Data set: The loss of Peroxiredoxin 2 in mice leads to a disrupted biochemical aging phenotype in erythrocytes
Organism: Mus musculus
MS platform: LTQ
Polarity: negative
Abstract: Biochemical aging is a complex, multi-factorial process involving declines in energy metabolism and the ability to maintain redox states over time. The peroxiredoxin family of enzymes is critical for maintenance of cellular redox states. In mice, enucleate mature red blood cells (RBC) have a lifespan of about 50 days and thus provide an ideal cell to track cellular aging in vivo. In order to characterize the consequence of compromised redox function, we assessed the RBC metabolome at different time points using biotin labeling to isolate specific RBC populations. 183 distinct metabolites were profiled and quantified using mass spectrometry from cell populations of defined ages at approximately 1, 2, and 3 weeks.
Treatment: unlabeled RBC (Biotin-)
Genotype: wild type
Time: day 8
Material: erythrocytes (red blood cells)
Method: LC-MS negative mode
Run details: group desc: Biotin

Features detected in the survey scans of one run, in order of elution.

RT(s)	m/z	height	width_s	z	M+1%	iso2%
321	432.2	5.4e3	3	-	-	-
321	286.3	5.0e3	3	-	-	-
322	219.2	1.4e4	2	-	-	-
322	373.2	1.4e4	2	-	-	-
322	426.4	1.2e4	2	-	-	-
322	654.5	8.2e3	1	-	-	-
322	632.5	8.1e3	3	-	-	-
322	846.3	7.9e3	3	1	59	-
322	504.4	6.0e3	2	-	-	-
322	731.7	4.5e3	3	-	-	-
322	652.5	3.6e3	4	-	-	-
322	323.3	1.6e4	3	-	-	-
322	497.4	1.2e4	3	-	-	-
322	321.6	7.1e3	4	-	-	-
322	876.8	6.5e3	1	-	-	-
322	901.4	5.4e3	4	1	49	-
322	591.4	4.7e3	4	-	-	-
322	574.1	4.5e3	4	-	-	-
322	128.2	4.4e3	4	-	-	-
323	437.3	1.6e4	3	-	-	-
323	438.5	9.3e3	6	-	-	-
323	622.6	9.0e3	4	-	-	-
323	289.3	7.7e3	3	-	-	-
323	174.2	6.2e3	7	-	-	-
323	710.3	2.9e3	3	-	-	-
323	265.3	1.4e4	3	-	-	-
323	223.1	9.7e3	4	-	-	-
323	670.3	8.7e3	2	-	-	-
323	393.6	8.2e3	1	-	-	-
323	655.5	7.6e3	4	-	-	-
323	590.2	7.4e3	4	-	-	-
323	414.7	7.3e3	3	-	-	-
323	666.5	6.5e3	7	-	-	-
323	675.7	5.0e3	4	-	-	-
323	588.5	4.6e3	6	-	-	-
323	684.4	4.5e3	6	-	-	-
323	562.5	4.5e3	5	-	-	-
323	156.2	3.8e3	4	-	-	-
323	585.3	3.4e3	3	-	-	-
323	741.1	2.7e3	3	-	-	-
323	624.6	1.1e4	4	-	-	-
323	566.3	1.0e4	3	-	-	-
323	698.1	6.0e3	3	-	-	-
323	206.2	5.3e3	7	-	-	-
323	596.9	4.8e3	3	-	-	-
323	855.7	4.5e3	3	-	-	-
323	666.0	4.1e3	4	-	-	-
323	950.3	3.9e3	3	-	-	-
324	554.8	1.2e4	3	-	-	-
324	528.3	8.7e3	3	-	-	-
324	310.5	8.2e3	8	-	-	-
324	435.5	5.7e3	6	-	-	-
324	428.2	5.7e3	3	-	-	-
324	651.6	5.2e3	5	-	-	-
324	140.3	4.8e3	7	-	-	-
324	142.3	4.0e3	8	-	-	-
324	681.4	3.9e3	4	-	-	-
324	577.8	2.5e3	3	-	-	-
324	811.5	9.8e3	8	-	-	-
324	818.5	8.8e3	3	-	-	-
324	662.5	6.7e3	3	-	-	-
324	462.3	6.5e3	6	-	-	-
324	671.5	4.4e3	3	-	-	-
324	636.9	1.6e4	3	-	-	-
324	473.4	1.4e4	3	-	-	-
324	399.3	1.3e4	13	-	-	-
324	637.9	1.3e4	3	-	-	-
324	451.4	8.3e3	4	-	-	-
324	857.5	6.7e3	6	-	-	-
324	434.5	5.8e3	3	-	-	-
324	848.0	4.5e3	4	-	-	-
324	922.3	4.5e3	7	-	-	-
324	587.4	3.5e3	3	-	-	-
325	417.4	1.5e4	4	-	-	-
325	393.2	1.4e4	2	-	-	-
325	513.3	1.4e4	2	-	-	-
325	287.2	1.4e4	2	-	-	-
325	521.4	9.0e3	3	-	-	-
325	494.2	8.4e3	4	-	-	-
325	665.4	7.1e3	2	-	-	-
325	488.6	7.1e3	5	-	-	-
325	442.1	7.0e3	2	-	-	-
325	501.3	6.9e3	7	-	-	-
325	690.6	6.4e3	6	-	-	-
325	529.3	6.4e3	9	-	-	-
325	686.4	5.3e3	3	-	-	-
325	358.6	3.9e3	3	-	-	-
325	632.6	1.6e4	7	-	-	-
325	762.8	1.2e4	2	-	-	-
325	542.4	1.2e4	2	-	-	-
325	645.6	1.0e4	5	-	-	-
325	533.9	9.8e3	3	-	-	-
325	235.3	9.6e3	3	-	-	-
325	236.3	9.6e3	2	-	-	-
325	136.2	8.5e3	7	-	-	-
325	793.6	7.1e3	5	-	-	-
325	369.4	7.0e3	9	-	-	-
325	505.9	5.9e3	4	-	-	-
325	494.6	5.8e3	7	-	-	-
325	100.2	5.7e3	3	-	-	-
